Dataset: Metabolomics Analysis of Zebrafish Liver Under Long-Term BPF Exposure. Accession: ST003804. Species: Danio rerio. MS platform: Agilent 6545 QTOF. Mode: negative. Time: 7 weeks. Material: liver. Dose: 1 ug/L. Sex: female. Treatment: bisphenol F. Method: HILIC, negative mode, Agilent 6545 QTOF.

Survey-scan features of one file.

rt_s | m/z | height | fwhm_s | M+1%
31 | 119.0 | 1.2e4 | 18 | -
37 | 171.0 | 6.8e2 | 19 | -
38 | 121.0 | 6.2e2 | 33 | -
38 | 258.9 | 4.5e2 | 15 | -
40 | 208.9 | 6.8e2 | 16 | -
41 | 89.0 | 8.4e2 | 17 | -
41 | 143.1 | 4.4e2 | 15 | -
42 | 84.0 | 9.9e2 | 26 | -
42 | 83.0 | 6.2e2 | 19 | -
43 | 104.0 | 1.5e3 | 21 | -
43 | 157.1 | 5.5e2 | 12 | -
44 | 77.0 | 7.8e2 | 28 | -
44 | 87.0 | 4.6e2 | 11 | -
46 | 115.1 | 6.6e2 | 33 | -
46 | 169.1 | 6.6e2 | 18 | -
47 | 154.9 | 4.9e2 | 15 | -
48 | 343.1 | 4.6e2 | 13 | -
49 | 173.0 | 2.9e3 | 17 | -
49 | 336.9 | 1.1e3 | 16 | -
50 | 96.0 | 7.2e2 | 32 | -
51 | 166.1 | 2.8e3 | 22 | -
51 | 87.0 | 4.9e2 | 21 | -
52 | 683.3 | 2.1e3 | 4 | -
52 | 97.0 | 5.2e2 | 28 | -
53 | 507.3 | 1.4e3 | 6 | -
54 | 509.3 | 6.1e4 | 5 | 22
54 | 865.5 | 5.1e4 | 5 | 42
54 | 525.3 | 1.4e3 | 5 | 32
54 | 337.2 | 6.2e2 | 4 | -
54 | 795.5 | 4.7e2 | 4 | -
55 | 325.2 | 3.9e3 | 7 | 20
55 | 339.2 | 2.4e3 | 7 | 19
55 | 265.1 | 2.0e3 | 8 | 17
55 | 747.5 | 1.5e3 | 5 | 39
55 | 773.5 | 1.3e3 | 6 | 40
55 | 481.3 | 6.6e2 | 6 | -
55 | 489.3 | 5.1e2 | 6 | -
56 | 497.3 | 8.2e3 | 6 | 24
56 | 473.3 | 5.7e3 | 7 | 24
56 | 321.2 | 5.3e3 | 6 | 15
56 | 311.2 | 4.6e3 | 7 | 18
56 | 297.2 | 1.7e3 | 8 | -
56 | 527.3 | 1.7e3 | 4 | 43
56 | 434.2 | 1.3e3 | 8 | -
56 | 590.4 | 8.7e2 | 7 | -
56 | 408.2 | 8.2e2 | 8 | -
56 | 250.0 | 7.4e2 | 27 | -
56 | 535.3 | 6.9e2 | 6 | -
56 | 279.2 | 6.2e2 | 7 | -
56 | 388.2 | 5.3e2 | 6 | -
56 | 381.3 | 4.8e2 | 6 | -
57 | 605.4 | 4.8e3 | 5 | 32
57 | 229.1 | 3.8e3 | 6 | 13
57 | 309.2 | 1.9e3 | 8 | 21
57 | 253.2 | 1.5e3 | 3 | -
57 | 362.2 | 1.2e3 | 7 | -
57 | 591.4 | 8.9e2 | 7 | -
57 | 719.5 | 7.0e2 | 6 | -
57 | 370.0 | 6.0e2 | 5 | -
57 | 386.2 | 5.3e2 | 6 | -
57 | 360.2 | 4.8e2 | 6 | -
58 | 513.3 | 4.3e5 | 5 | 25
58 | 327.2 | 1.5e5 | 4 | 8
58 | 281.3 | 8.0e4 | 3 | 14
58 | 301.2 | 4.9e4 | 6 | 14
58 | 883.5 | 4.0e4 | 5 | 36
58 | 881.5 | 3.2e4 | 5 | 38
58 | 834.5 | 1.3e4 | 5 | 40
58 | 806.5 | 6.6e3 | 5 | 37
58 | 499.3 | 2.8e3 | 5 | -
58 | 305.2 | 2.2e3 | 6 | 22
58 | 307.3 | 1.9e3 | 7 | 16
58 | 907.5 | 1.4e3 | 5 | 46
58 | 909.6 | 1.3e3 | 6 | 51
58 | 331.3 | 1.1e3 | 7 | 32
58 | 832.5 | 9.7e2 | 5 | 61
58 | 905.5 | 9.2e2 | 5 | 57
58 | 357.3 | 8.9e2 | 4 | -
58 | 269.2 | 7.6e2 | 4 | -
58 | 869.5 | 6.4e2 | 7 | -
58 | 903.5 | 6.3e2 | 5 | -
58 | 355.3 | 6.0e2 | 7 | -
58 | 349.3 | 5.0e2 | 6 | -
58 | 337.3 | 4.7e2 | 6 | -
59 | 279.2 | 5.3e4 | 7 | 14
59 | 249.0 | 4.4e4 | 28 | -
59 | 284.3 | 8.7e3 | 4 | 10
59 | 855.5 | 7.0e3 | 6 | 42
59 | 253.2 | 4.5e3 | 6 | 16
59 | 879.5 | 3.2e3 | 6 | 45
59 | 857.5 | 3.0e3 | 6 | 42
59 | 277.2 | 2.8e3 | 8 | -
59 | 305.2 | 1.4e3 | 6 | 34
59 | 267.2 | 7.5e2 | 8 | -
59 | 125.9 | 4.7e2 | 16 | -
60 | 429.4 | 5.9e3 | 5 | 26
60 | 697.3 | 8.3e2 | 4 | -
60 | 621.4 | 6.9e2 | 6 | -
60 | 309.2 | 5.8e2 | 8 | -
60 | 269.1 | 5.7e2 | 6 | -
60 | 655.4 | 5.2e2 | 4 | -
60 | 101.1 | 4.8e2 | 24 | -
60 | 555.3 | 4.6e2 | 5 | -
61 | 515.3 | 5.1e5 | 8 | 24
61 | 293.2 | 5.9e4 | 5 | 12
61 | 114.9 | 1.6e3 | 5 | -
61 | 870.6 | 9.5e2 | 3 | -
61 | 896.6 | 8.4e2 | 6 | 44
61 | 348.2 | 7.1e2 | 7 | -
61 | 236.1 | 7.0e2 | 7 | -
61 | 814.5 | 6.7e2 | 7 | 54
61 | 221.2 | 5.6e2 | 7 | -
62 | 255.2 | 6.1e5 | 6 | 13
62 | 283.3 | 2.8e5 | 6 | 13
62 | 762.5 | 1.8e4 | 7 | 37
62 | 790.5 | 1.1e4 | 6 | 38
62 | 374.2 | 8.9e3 | 6 | 20
62 | 403.3 | 8.1e3 | 6 | -
62 | 764.5 | 7.8e3 | 7 | 39
62 | 329.3 | 7.3e3 | 5 | 17
62 | 788.5 | 6.2e3 | 6 | 37
62 | 357.3 | 3.9e3 | 7 | 17
62 | 736.5 | 3.5e3 | 6 | 43
62 | 786.5 | 3.1e3 | 7 | 53
62 | 336.3 | 1.3e3 | 6 | -
62 | 746.5 | 1.2e3 | 7 | -
62 | 241.2 | 1.1e3 | 9 | -
62 | 760.5 | 8.0e2 | 8 | 48
62 | 297.2 | 7.6e2 | 8 | -
62 | 659.5 | 7.5e2 | 4 | -
62 | 687.6 | 7.2e2 | 5 | -
62 | 613.5 | 6.3e2 | 4 | -
62 | 311.3 | 6.0e2 | 7 | -
62 | 183.0 | 5.2e2 | 15 | -
62 | 776.5 | 5.1e2 | 6 | -
62 | 401.3 | 4.8e2 | 5 | -
63 | 529.3 | 4.4e4 | 13 | 22
63 | 375.3 | 1.4e4 | 6 | 15
63 | 227.2 | 1.2e4 | 7 | 13
63 | 501.3 | 1.6e3 | 10 | 34
63 | 938.6 | 1.3e3 | 7 | 64
63 | 390.3 | 1.1e3 | 7 | -
63 | 940.6 | 9.2e2 | 7 | 48
63 | 920.6 | 8.0e2 | 7 | 48
63 | 75.0 | 6.0e2 | 32 | -
63 | 418.3 | 6.0e2 | 5 | -
63 | 371.3 | 5.8e2 | 6 | -
63 | 239.1 | 5.2e2 | 11 | -
63 | 716.5 | 5.1e2 | 5 | -
63 | 373.3 | 4.7e2 | 4 | -
64 | 866.6 | 3.0e5 | 7 | 44
64 | 892.6 | 3.9e4 | 7 | 40
64 | 894.6 | 1.8e4 | 7 | 35
64 | 890.6 | 1.7e4 | 7 | 44
64 | 850.6 | 1.6e4 | 7 | 40
64 | 864.5 | 8.0e3 | 7 | 45
64 | 846.6 | 6.4e3 | 7 | 35
64 | 912.5 | 3.0e3 | 7 | 52
64 | 824.5 | 2.7e3 | 7 | 39
64 | 199.2 | 2.3e3 | 7 | -
64 | 876.6 | 2.3e3 | 7 | 46
64 | 880.6 | 1.5e3 | 7 | 60
64 | 878.6 | 1.4e3 | 7 | 51
64 | 874.6 | 1.1e3 | 7 | 57
64 | 916.6 | 9.9e2 | 7 | 47
64 | 918.6 | 9.1e2 | 6 | 50
64 | 496.3 | 8.9e2 | 7 | -
64 | 828.6 | 7.0e2 | 6 | -
64 | 830.6 | 6.5e2 | 5 | -
64 | 838.5 | 5.4e2 | 7 | -
64 | 92.0 | 5.4e2 | 32 | -
64 | 832.6 | 5.3e2 | 5 | -
65 | 820.6 | 5.2e4 | 6 | 35
65 | 840.5 | 3.9e4 | 6 | 35
65 | 818.6 | 1.9e4 | 7 | 34
65 | 844.6 | 7.9e3 | 7 | 37
65 | 804.6 | 3.0e3 | 7 | 46
65 | 848.6 | 2.6e3 | 6 | 39
65 | 816.5 | 1.7e3 | 7 | 42
65 | 802.6 | 1.2e3 | 6 | 56
65 | 888.5 | 1.0e3 | 8 | 54
65 | 794.6 | 5.7e2 | 5 | -
65 | 834.6 | 5.4e2 | 5 | -
66 | 248.1 | 1.3e3 | 7 | -
67 | 157.1 | 9.8e3 | 6 | 10
67 | 171.1 | 2.9e3 | 7 | -
67 | 384.1 | 6.8e2 | 6 | -
67 | 165.0 | 6.2e2 | 4 | -
68 | 545.3 | 4.5e3 | 8 | 29
70 | 531.3 | 5.5e6 | 7 | 30
70 | 143.1 | 1.7e3 | 9 | -
71 | 498.3 | 1.9e4 | 7 | 22
72 | 113.0 | 1.0e4 | 5 | -
72 | 763.6 | 1.8e3 | 8 | 40
72 | 69.0 | 1.7e3 | 4 | -
73 | 220.1 | 2.8e3 | 6 | -
74 | 185.0 | 3.2e3 | 6 | -
74 | 545.3 | 2.1e3 | 10 | -
74 | 182.0 | 8.2e2 | 4 | -
74 | 115.1 | 5.4e2 | 5 | -
